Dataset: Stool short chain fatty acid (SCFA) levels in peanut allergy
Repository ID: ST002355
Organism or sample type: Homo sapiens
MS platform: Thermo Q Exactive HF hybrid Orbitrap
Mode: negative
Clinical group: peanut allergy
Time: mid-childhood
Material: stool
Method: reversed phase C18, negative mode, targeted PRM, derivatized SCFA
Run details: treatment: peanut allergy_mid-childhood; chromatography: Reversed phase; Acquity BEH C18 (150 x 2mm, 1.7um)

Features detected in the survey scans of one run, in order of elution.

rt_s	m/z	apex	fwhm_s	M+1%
354	171.957	2.9e4	16	-
354	292.025	2.6e4	5	-
354	150.946	2.0e4	66	-
354	271.921	1.9e4	5	-
354	275.126	1.9e4	4	-
354	182.921	3.6e4	3	-
354	211.039	3.6e4	7	-
354	240.063	3.0e4	7	-
354	235.095	3.0e4	9	-
354	203.327	3.0e4	4	-
354	229.058	2.6e4	7	-
354	279.074	2.5e4	4	-
354	288.122	2.4e4	4	-
354	280.095	2.3e4	47	-
354	241.050	2.3e4	4	-
354	225.078	2.2e4	2	-
354	339.988	2.1e4	3	-
354	216.013	2.0e4	3	-
355	248.115	3.5e4	16	-
355	292.034	3.5e4	6	-
355	224.087	2.5e4	5	-
355	200.166	2.4e4	4	-
355	300.997	2.1e4	4	-
355	154.927	2.0e4	13	-
355	293.982	4.2e4	6	-
355	321.941	4.0e4	7	-
355	295.982	3.6e4	6	-
355	168.989	3.5e4	74	-
355	286.087	3.1e4	4	-
355	187.072	2.8e4	17	-
355	426.102	2.8e4	6	-
355	199.039	2.5e4	14	-
355	263.052	3.6e4	7	-
355	217.865	3.2e4	88	-
355	179.069	3.1e4	2	-
355	294.953	3.0e4	67	-
355	239.068	2.9e4	19	-
355	267.110	2.5e4	5	-
355	195.977	2.5e4	15	-
355	187.928	2.3e4	4	-
355	251.995	2.2e4	2	-
356	162.893	3.3e4	38	-
356	180.060	2.9e4	6	-
356	228.052	2.8e4	14	-
356	180.052	2.6e4	2	-
356	294.121	2.6e4	5	-
356	163.025	2.6e4	7	-
356	163.070	2.5e4	17	-
356	269.089	2.4e4	29	-
356	332.112	2.4e4	2	-
356	222.052	2.4e4	8	-
356	205.084	2.4e4	2	-
356	187.039	2.1e4	3	-
356	318.922	3.2e4	4	-
356	208.931	2.8e4	47	-
356	216.937	2.2e4	58	-
357	162.049	2.7e4	5	-
357	225.055	2.6e4	3	-
357	355.128	2.4e4	3	-
357	340.116	2.4e4	6	-
357	151.070	2.3e4	83	-
357	273.075	2.3e4	3	-
357	243.073	2.1e4	3	-
357	174.051	2.0e4	2	-
357	243.065	1.7e4	2	-
357	277.094	4.0e4	6	-
357	241.050	2.5e4	6	-
357	282.085	2.2e4	2	-
357	160.892	1.7e4	2	-
357	183.077	1.7e4	2	-
357	161.035	2.8e4	25	-
357	161.054	2.8e4	27	-
357	255.074	2.5e4	18	-
357	339.133	2.3e4	1	-
357	199.047	2.1e4	18	-
357	162.019	1.9e4	5	-
358	235.944	3.3e4	150	-
358	204.934	2.4e4	6	-
358	226.995	2.2e4	9	-
358	170.870	1.8e4	2	-
358	251.105	1.4e4	2	-
358	320.886	2.5e4	59	-
358	163.026	1.8e4	4	-
359	305.064	2.7e4	4	-
359	267.074	1.4e4	2	-
359	197.125	4.2e4	3	-
359	307.856	2.3e4	49	-
359	151.014	1.5e4	4	-
360	344.111	1.8e4	3	-
360	317.100	2.4e4	32	-
360	215.034	1.7e4	8	-
360	185.067	1.6e4	2	-
360	260.090	1.4e4	2	-
360	250.084	1.4e4	2	-
360	171.030	2.0e4	8	-
360	304.105	1.8e4	2	-
360	156.077	1.6e4	3	-
360	192.060	1.6e4	2	-
360	187.081	1.5e4	3	-
361	221.079	2.0e4	8	-
361	240.100	1.7e4	6	-
361	156.049	1.7e4	3	-
361	198.997	1.5e4	3	-
361	248.900	1.4e4	4	-
361	262.912	2.0e4	9	-
361	159.893	1.4e4	4	-
361	275.880	2.2e4	21	-
361	229.058	1.7e4	3	-
361	339.132	1.9e4	4	-
361	306.121	1.4e4	8	-
362	201.802	1.6e4	3	-
362	214.109	1.5e4	2	-
362	199.083	1.5e4	2	-
362	314.137	1.5e4	4	-
362	343.127	1.4e4	5	-
362	187.039	1.3e4	2	-
362	310.116	1.3e4	3	-
362	265.911	1.9e4	6	-
362	162.019	1.9e4	4	-
362	264.100	1.6e4	4	-
362	326.101	1.5e4	4	-
363	265.106	1.6e4	4	-
363	183.040	1.3e4	2	-
363	156.077	1.5e4	2	-
364	275.126	2.3e4	45	-
364	304.105	2.0e4	14	-
364	197.046	1.9e4	4	-
364	351.133	1.6e4	2	-
364	190.888	1.5e4	7	-
364	342.132	1.5e4	2	-
364	222.078	1.3e4	2	-
364	163.025	2.3e4	8	-
364	187.928	1.8e4	6	-
364	152.001	1.7e4	3	-
364	208.062	1.6e4	3	-
364	194.988	1.6e4	2	-
364	303.085	1.5e4	2	-
364	353.896	2.8e4	101	-
364	191.930	2.2e4	19	-
364	232.944	1.8e4	4	-
364	182.899	1.7e4	2	-
364	251.995	1.6e4	3	-
364	209.935	1.4e4	4	-
365	365.884	2.6e4	142	-
365	265.890	1.4e4	4	-
365	355.128	1.7e4	4	-
365	290.101	1.6e4	8	-
365	185.067	1.6e4	3	-
365	229.058	1.6e4	3	-
365	230.078	1.5e4	5	-
365	326.137	1.5e4	4	-
365	174.030	2.9e4	17	-
365	299.090	2.6e4	51	-
365	261.099	2.3e4	7	-
365	313.117	2.1e4	11	-
365	163.070	2.0e4	8	-
365	283.106	2.0e4	21	-
365	294.085	1.9e4	3	-
365	242.079	1.8e4	4	-
365	251.090	1.7e4	6	-
365	180.088	1.7e4	2	-
365	279.100	1.7e4	8	-
365	228.062	1.7e4	3	-
365	227.094	1.7e4	3	-
365	151.014	1.6e4	4	-
365	206.076	1.6e4	6	-
365	228.099	1.6e4	3	-
365	175.027	1.5e4	2	-
365	187.039	1.4e4	2	-
365	342.132	2.3e4	9	-
365	221.079	1.9e4	4	-
365	255.110	1.8e4	2	-
365	327.132	1.7e4	5	-
365	209.104	1.7e4	10	-
365	249.074	1.5e4	7	-
365	156.894	1.4e4	5	-
365	258.111	1.4e4	2	-
366	271.921	1.9e4	8	-
366	167.836	1.7e4	3	-
366	204.934	1.5e4	3	-
366	371.901	3.8e4	143	-
366	201.802	1.5e4	4	-
366	247.924	1.8e4	13	-
367	268.880	1.3e4	2	-
367	167.065	1.9e4	11	-
367	245.104	1.7e4	1	-
367	346.127	1.7e4	2	-
367	197.083	1.7e4	3	-
367	249.110	1.6e4	2	-
367	308.127	1.6e4	2	-
367	172.072	1.8e4	7	-
367	254.079	1.6e4	4	-
367	303.085	1.5e4	3	-
367	199.083	1.5e4	5	-
367	210.063	1.4e4	9	-
367	258.111	1.4e4	3	-
367	184.051	1.4e4	3	-
367	241.073	1.3e4	2	-
367	244.120	1.3e4	5	-
368	192.060	2.0e4	26	-
